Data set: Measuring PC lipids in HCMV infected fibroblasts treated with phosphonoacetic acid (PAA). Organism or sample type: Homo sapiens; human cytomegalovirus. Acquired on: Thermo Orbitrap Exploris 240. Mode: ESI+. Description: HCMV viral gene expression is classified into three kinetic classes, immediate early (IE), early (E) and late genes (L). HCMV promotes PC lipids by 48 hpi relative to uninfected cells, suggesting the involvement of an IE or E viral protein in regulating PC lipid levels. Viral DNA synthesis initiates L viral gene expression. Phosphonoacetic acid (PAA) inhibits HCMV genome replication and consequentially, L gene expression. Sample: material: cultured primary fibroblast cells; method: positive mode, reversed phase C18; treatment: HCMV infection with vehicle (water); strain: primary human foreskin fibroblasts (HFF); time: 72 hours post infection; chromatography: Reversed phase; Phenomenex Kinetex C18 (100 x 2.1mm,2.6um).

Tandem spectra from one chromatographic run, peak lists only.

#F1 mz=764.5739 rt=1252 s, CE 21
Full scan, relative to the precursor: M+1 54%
**S (20-100%)** 102.128, 764.574

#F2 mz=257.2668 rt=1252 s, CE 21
**S (20-100%)** 257.267
**W (0-5%)** 58.890, 81.934, 139.900, 143.148, 195.012, 196.006, 200.923, 202.090, 225.166, 255.239

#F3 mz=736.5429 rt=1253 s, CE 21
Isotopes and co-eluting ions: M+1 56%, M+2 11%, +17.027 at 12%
**S (20-100%)** 736.542
**M (5-20%)** 551.327, 607.391, 663.454
**W (0-5%)** 128.093, 172.042, 398.911, 581.856

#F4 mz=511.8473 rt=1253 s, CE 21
**S (20-100%)** 89.060, 133.086, 261.045, 327.202, 361.794, 396.047, 455.848, 479.217

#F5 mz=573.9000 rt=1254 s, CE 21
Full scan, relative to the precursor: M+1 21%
**S (20-100%)** 66.050, 79.924, 206.160, 344.414, 421.943

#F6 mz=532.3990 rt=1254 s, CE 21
**S (20-100%)** 104.880, 142.123, 216.754, 378.186, 467.274, 505.340, 519.230

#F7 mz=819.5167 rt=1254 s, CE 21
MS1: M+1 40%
**S (20-100%)** 91.971, 120.007, 129.164, 156.175, 160.122, 180.788, 492.221, 509.382, 649.906, 677.151, 710.052

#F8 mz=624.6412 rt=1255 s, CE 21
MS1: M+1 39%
**S (20-100%)** 88.112, 513.256, 569.318
**M (5-20%)** 83.966, 105.129, 566.568, 584.415

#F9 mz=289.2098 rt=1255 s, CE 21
**S (20-100%)** 88.112
**M (5-20%)** 64.081, 64.977, 114.136

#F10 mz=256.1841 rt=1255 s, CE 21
**S (20-100%)** 256.184
**W (0-5%)** 125.107, 194.009

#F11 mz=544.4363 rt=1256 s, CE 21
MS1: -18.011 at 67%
**S (20-100%)** 152.101, 152.854, 158.964, 227.084, 427.013

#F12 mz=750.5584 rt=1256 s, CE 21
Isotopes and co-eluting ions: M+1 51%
**S (20-100%)** 88.112, 750.558

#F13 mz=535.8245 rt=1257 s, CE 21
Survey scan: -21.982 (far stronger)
**S (20-100%)** 102.128, 203.085, 299.062, 330.845, 415.036, 476.775, 535.824
**M (5-20%)** 57.957, 83.067, 104.067

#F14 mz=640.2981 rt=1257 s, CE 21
**S (20-100%)** 102.128, 103.131
**M (5-20%)** 70.032, 71.936, 75.986, 190.164, 209.808, 220.217, 577.878

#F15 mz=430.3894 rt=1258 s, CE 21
**S (20-100%)** 158.964
**M (5-20%)** 53.938, 55.932, 60.081, 64.977, 98.984, 430.389

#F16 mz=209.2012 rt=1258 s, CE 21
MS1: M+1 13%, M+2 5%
**S (20-100%)** 209.201
**W (0-5%)** 149.023, 167.034

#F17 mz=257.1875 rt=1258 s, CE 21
**S (20-100%)** 257.187
**W (0-5%)** 66.924, 76.007, 125.169, 139.977, 195.013, 245.792

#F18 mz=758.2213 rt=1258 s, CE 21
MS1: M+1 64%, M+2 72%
**S (20-100%)** 299.061, 758.221
**M (5-20%)** 149.045, 202.090, 221.084, 281.050, 341.018, 355.070, 359.028, 415.037, 429.089, 503.109
**W (0-5%)** 158.963, 167.055, 213.171, 232.279, 239.095, 711.862

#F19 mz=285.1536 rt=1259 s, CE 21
**S (20-100%)** 116.966, 159.013, 201.060, 241.091, 243.107, 285.154
**M (5-20%)** 59.062, 87.992, 199.044, 205.836

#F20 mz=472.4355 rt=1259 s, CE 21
**S (20-100%)** 102.128, 226.099, 257.950, 261.895, 311.209

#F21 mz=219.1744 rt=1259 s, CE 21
**S (20-100%)** 219.174
**W (0-5%)** 160.815, 177.092, 200.999

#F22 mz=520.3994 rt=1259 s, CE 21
**S (20-100%)** 73.882, 102.128, 121.064, 134.971, 167.906, 239.764, 276.154, 277.112

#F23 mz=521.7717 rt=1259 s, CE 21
**S (20-100%)** 203.085, 330.845, 372.673, 521.773
**M (5-20%)** 332.399, 446.228

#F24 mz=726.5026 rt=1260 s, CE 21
**S (20-100%)** 102.128, 158.964, 726.506
**M (5-20%)** 85.044, 99.047, 259.016, 357.755, 397.733, 433.425, 489.092, 546.957, 564.672, 602.352

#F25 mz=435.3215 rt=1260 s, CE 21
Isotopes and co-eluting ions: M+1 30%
**S (20-100%)** 68.020, 106.893, 193.876, 204.854, 435.325

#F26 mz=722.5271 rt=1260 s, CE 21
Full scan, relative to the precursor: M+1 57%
**S (20-100%)** 551.329, 607.390, 663.452, 722.527
**M (5-20%)** 495.265
**W (0-5%)** 103.986, 232.013, 274.009, 359.086, 396.967, 405.483, 519.478

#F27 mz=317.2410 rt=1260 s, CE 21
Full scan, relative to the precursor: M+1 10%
**S (20-100%)** 102.128
**M (5-20%)** 51.331, 58.620, 90.257, 93.198, 98.393, 147.372, 160.741, 174.370, 206.769

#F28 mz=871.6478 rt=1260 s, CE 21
**S (20-100%)** 209.201, 210.205, 313.893, 369.158, 373.882, 576.402, 625.098
**M (5-20%)** 151.111, 266.891, 296.963

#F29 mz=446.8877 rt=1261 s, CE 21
**S (20-100%)** 75.974, 132.049, 142.019, 149.023, 167.033, 179.006

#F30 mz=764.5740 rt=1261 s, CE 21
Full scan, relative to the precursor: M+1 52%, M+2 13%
**S (20-100%)** 102.128, 764.574

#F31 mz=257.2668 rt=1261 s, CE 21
**S (20-100%)** 257.267
**W (0-5%)** 58.969, 97.098, 118.904, 130.982, 195.013, 196.006

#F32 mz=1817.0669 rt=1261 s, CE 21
**S (20-100%)** 202.090, 214.517, 270.271, 277.818, 348.334, 396.035, 473.561, 489.952, 540.132, 774.502, 917.870, 1234.347, 1605.352, 1675.188

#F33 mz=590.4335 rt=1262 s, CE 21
**S (20-100%)** 102.128, 590.431
**M (5-20%)** 127.894, 249.832, 337.070, 352.058, 362.689, 447.672, 448.526, 574.091

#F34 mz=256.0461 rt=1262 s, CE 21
**S (20-100%)** 194.009, 256.046
**M (5-20%)** 125.107, 157.079

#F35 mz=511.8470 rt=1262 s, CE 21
**S (20-100%)** 64.990, 128.061, 149.179, 168.161, 275.900, 327.201, 367.816, 406.792, 448.716, 494.864, 497.201

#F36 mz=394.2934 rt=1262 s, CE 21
**S (20-100%)** 69.990, 71.085, 106.879, 150.027, 209.118, 345.782, 394.298

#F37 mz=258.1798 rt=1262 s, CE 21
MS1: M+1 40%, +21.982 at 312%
**S (20-100%)** 258.179
**M (5-20%)** 196.005
**W (0-5%)** 90.120, 100.876

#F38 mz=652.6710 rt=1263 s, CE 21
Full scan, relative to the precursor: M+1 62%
**S (20-100%)** 88.112, 652.670
**M (5-20%)** 69.341, 82.310, 89.217, 103.962, 135.699

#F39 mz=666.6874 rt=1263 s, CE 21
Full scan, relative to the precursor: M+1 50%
**S (20-100%)** 102.128, 666.686
**M (5-20%)** 101.037, 122.158, 153.198, 282.177, 346.169, 552.242, 554.336, 565.565, 610.396
**W (0-5%)** 79.889, 128.901, 282.279, 289.911

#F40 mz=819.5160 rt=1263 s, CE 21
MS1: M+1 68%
**S (20-100%)** 120.092, 124.099, 150.110, 156.175, 238.929, 337.176, 415.126

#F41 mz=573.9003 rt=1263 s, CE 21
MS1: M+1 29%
**S (20-100%)** 73.060, 102.913, 169.164, 198.105, 242.097, 304.871, 466.339

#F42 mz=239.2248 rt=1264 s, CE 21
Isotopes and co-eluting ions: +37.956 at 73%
**S (20-100%)** 102.128
**M (5-20%)** 60.928, 117.154, 146.087, 159.163, 168.831

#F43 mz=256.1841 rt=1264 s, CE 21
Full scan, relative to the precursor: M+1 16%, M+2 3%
**S (20-100%)** 256.184
**W (0-5%)** 88.076, 125.107, 194.009

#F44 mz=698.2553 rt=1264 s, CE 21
**S (20-100%)** 74.068, 82.934, 87.944, 98.868, 102.128, 161.007, 241.789, 354.772, 450.243, 509.453

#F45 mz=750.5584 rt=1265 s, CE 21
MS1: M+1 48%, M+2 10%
**S (20-100%)** 88.112, 750.558

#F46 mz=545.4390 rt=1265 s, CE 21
**S (20-100%)** 80.087, 82.052, 135.083, 156.138, 161.044, 239.811, 319.189, 375.338

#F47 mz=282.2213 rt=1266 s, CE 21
**S (20-100%)** 282.222
**W (0-5%)** 135.019, 157.182, 211.006, 232.283

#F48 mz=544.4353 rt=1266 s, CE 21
**S (20-100%)** 102.128, 110.149, 119.071, 136.101, 161.848, 206.779, 227.084, 236.148, 282.081

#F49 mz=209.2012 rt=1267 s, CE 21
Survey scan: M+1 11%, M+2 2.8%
**S (20-100%)** 209.201
**W (0-5%)** 149.023, 203.085

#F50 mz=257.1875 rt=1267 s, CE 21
**S (20-100%)** 257.187
**W (0-5%)** 62.039, 84.085, 85.988, 113.030, 125.107, 130.982, 136.157, 191.982, 195.012, 196.006, 219.966, 231.888

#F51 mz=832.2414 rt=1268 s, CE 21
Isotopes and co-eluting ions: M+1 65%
**S (20-100%)** 355.070, 832.238
**M (5-20%)** 148.038, 149.045, 168.175, 170.119, 221.085, 239.094, 281.052, 299.062, 327.044, 359.028, 415.037, 538.688, 721.165, 758.128
**W (0-5%)** 177.932

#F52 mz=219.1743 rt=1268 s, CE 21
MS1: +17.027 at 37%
**S (20-100%)** 219.174
**W (0-5%)** 173.872, 177.092, 188.817

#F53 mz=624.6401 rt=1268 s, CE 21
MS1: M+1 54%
**S (20-100%)** 88.112, 89.116, 569.321
**M (5-20%)** 113.119, 192.208

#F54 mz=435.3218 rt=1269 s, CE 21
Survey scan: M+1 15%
**S (20-100%)** 151.361, 202.982, 384.164, 435.325

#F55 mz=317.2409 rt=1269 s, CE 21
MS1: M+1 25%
**S (20-100%)** 102.128
**M (5-20%)** 55.040, 55.067, 89.059, 162.856, 254.936

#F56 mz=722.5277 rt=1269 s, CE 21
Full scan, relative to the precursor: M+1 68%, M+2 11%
**S (20-100%)** 551.328, 607.391, 663.453, 722.527
**M (5-20%)** 495.267
**W (0-5%)** 146.863, 225.092, 227.273, 358.428, 571.245

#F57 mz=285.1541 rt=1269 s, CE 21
**S (20-100%)** 116.966, 159.013, 201.060, 241.091, 243.107, 285.154
**M (5-20%)** 86.932, 108.927, 156.997, 199.045

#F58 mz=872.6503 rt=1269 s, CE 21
**S (20-100%)** 186.175, 209.202, 210.205, 212.192, 314.698, 448.767, 462.701, 754.019

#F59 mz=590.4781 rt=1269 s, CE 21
**S (20-100%)** 102.128, 330.844
**M (5-20%)** 131.905, 251.837, 343.103, 392.153, 447.469

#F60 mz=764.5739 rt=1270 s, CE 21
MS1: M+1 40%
**S (20-100%)** 102.128, 764.574

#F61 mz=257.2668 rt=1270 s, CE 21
**S (20-100%)** 257.267
**W (0-5%)** 50.081, 76.925, 96.975, 130.982, 171.933, 195.013, 196.005, 217.231, 236.277

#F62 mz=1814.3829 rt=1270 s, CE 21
**S (20-100%)** 150.235, 187.928, 257.404, 259.454, 274.958, 1315.836, 1434.727

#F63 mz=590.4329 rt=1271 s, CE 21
**S (20-100%)** 102.128, 330.845, 590.427
**M (5-20%)** 88.866, 187.982, 472.060, 533.651, 565.406
